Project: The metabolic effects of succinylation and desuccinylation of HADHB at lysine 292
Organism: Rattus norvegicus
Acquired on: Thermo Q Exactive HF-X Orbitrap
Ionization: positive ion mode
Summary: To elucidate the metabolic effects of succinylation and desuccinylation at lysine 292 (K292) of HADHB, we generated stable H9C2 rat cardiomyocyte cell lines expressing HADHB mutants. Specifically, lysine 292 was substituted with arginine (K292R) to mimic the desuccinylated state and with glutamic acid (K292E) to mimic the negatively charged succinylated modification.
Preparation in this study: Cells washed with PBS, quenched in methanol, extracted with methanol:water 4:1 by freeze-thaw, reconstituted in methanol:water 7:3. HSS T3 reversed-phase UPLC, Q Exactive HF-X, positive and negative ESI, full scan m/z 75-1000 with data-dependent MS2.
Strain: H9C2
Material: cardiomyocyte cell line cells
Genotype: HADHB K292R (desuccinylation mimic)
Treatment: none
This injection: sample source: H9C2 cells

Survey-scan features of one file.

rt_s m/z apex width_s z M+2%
208 684.1981 7.5e5 8 - -
208 269.1367 7.5e5 20 - -
208 447.3463 5.2e5 4 - -
209 395.2247 3.9e6 6 2 -
209 529.2888 3.1e6 7 2 -
209 366.2036 1.5e6 5 - -
209 149.1175 1.3e6 7 - -
209 468.2651 1.2e6 5 - -
209 486.5959 1.1e6 3 - -
209 588.8077 8.4e5 8 - -
209 826.3718 6.6e5 3 - -
209 828.2494 5.3e5 5 - -
210 533.3049 3.9e6 7 3 -
210 683.7207 2.9e6 5 3 -
210 423.2318 2.9e6 6 3 -
210 387.1430 1.3e6 5 - -
210 612.1820 1.1e6 24 - -
210 251.0471 7.8e5 44 - -
210 179.1069 5.7e5 14 - -
210 580.3047 1.5e6 11 2 -
210 514.2939 1.4e6 6 - -
210 586.3092 1.4e6 7 - -
210 632.5461 1.1e6 6 - -
210 441.0899 8.2e5 5 - -
210 111.5413 8.2e5 69 - -
210 692.3685 7.2e5 5 - -
210 526.9623 6.4e5 5 - -
210 186.0763 5.9e5 9 - -
210 145.0649 5.7e5 8 - -
211 577.3230 3.9e6 6 3 -
211 583.0535 3.1e6 4 2 -
211 564.3587 3.0e6 6 1 -
211 255.1206 1.9e6 5 - -
211 160.0429 1.6e6 8 - -
211 726.4332 1.4e6 5 2 -
211 643.1460 1.2e6 8 - -
211 558.4534 1.2e6 7 - -
211 525.6145 9.3e5 5 - -
211 356.5366 8.7e5 5 - -
211 510.1560 7.5e5 8 - -
211 226.0971 6.7e5 9 - -
211 423.7384 6.2e5 3 - -
212 583.3025 2.6e6 6 - -
212 640.3290 2.4e6 7 2 -
212 525.9493 1.5e6 5 - -
212 557.8100 1.2e6 7 2 -
212 558.0573 8.6e5 4 - -
212 375.0998 7.8e5 7 - -
213 518.6285 4.8e6 6 3 -
213 187.0456 2.0e6 125 - -
213 549.8073 1.1e6 5 - -
213 740.9384 8.4e5 4 - -
213 708.4050 7.4e5 6 2 -
213 256.2640 6.9e5 48 - -
213 200.0234 5.6e5 7 - -
213 604.8102 3.0e6 7 2 -
213 705.6235 2.3e6 5 2 -
213 585.6462 1.9e6 3 3 -
213 93.0704 7.1e5 34 - -
213 439.6371 5.8e5 8 - -
213 129.0662 5.7e5 44 - -
214 705.8722 2.9e6 5 2 -
214 702.5714 9.7e5 3 - -
214 316.2245 9.2e5 4 - -
214 177.1119 9.1e5 25 - -
214 634.8638 9.0e5 5 2 -
214 684.1981 6.8e5 9 - -
215 669.7632 8.5e6 5 - -
215 670.1637 5.2e6 8 - -
215 669.5678 4.5e6 5 1 -
215 670.3692 2.8e6 6 - -
215 836.9542 1.5e6 5 - -
215 416.0947 1.4e6 5 - -
215 152.0163 1.3e6 11 - -
215 359.1343 1.1e6 5 - -
215 837.2007 8.7e5 6 - -
215 281.1955 8.3e5 5 - -
215 335.1065 7.9e5 8 - -
215 534.2640 7.5e5 3 - -
215 307.0827 7.0e5 11 - -
215 702.9714 6.9e5 4 - -
215 149.0962 5.9e5 31 - -
215 271.1155 5.9e5 8 - -
215 163.1256 5.7e5 6 - -
216 670.1720 4.1e6 6 - -
216 155.1182 1.4e6 5 - -
216 585.4791 1.3e6 8 3 -
216 403.9704 1.0e6 5 - -
216 658.3543 1.0e6 7 - -
216 403.7194 9.8e5 5 - -
216 440.7128 9.2e5 4 - -
216 658.2112 9.0e5 8 - -
216 211.1333 8.7e5 41 - -
216 439.8396 7.5e5 5 - -
216 528.9678 7.0e5 4 - -
216 102.1157 5.4e5 7 - -
216 144.0239 5.2e5 13 - -
216 608.3870 1.6e6 5 - -
216 767.7473 8.7e5 5 - -
216 552.5093 8.7e5 9 - -
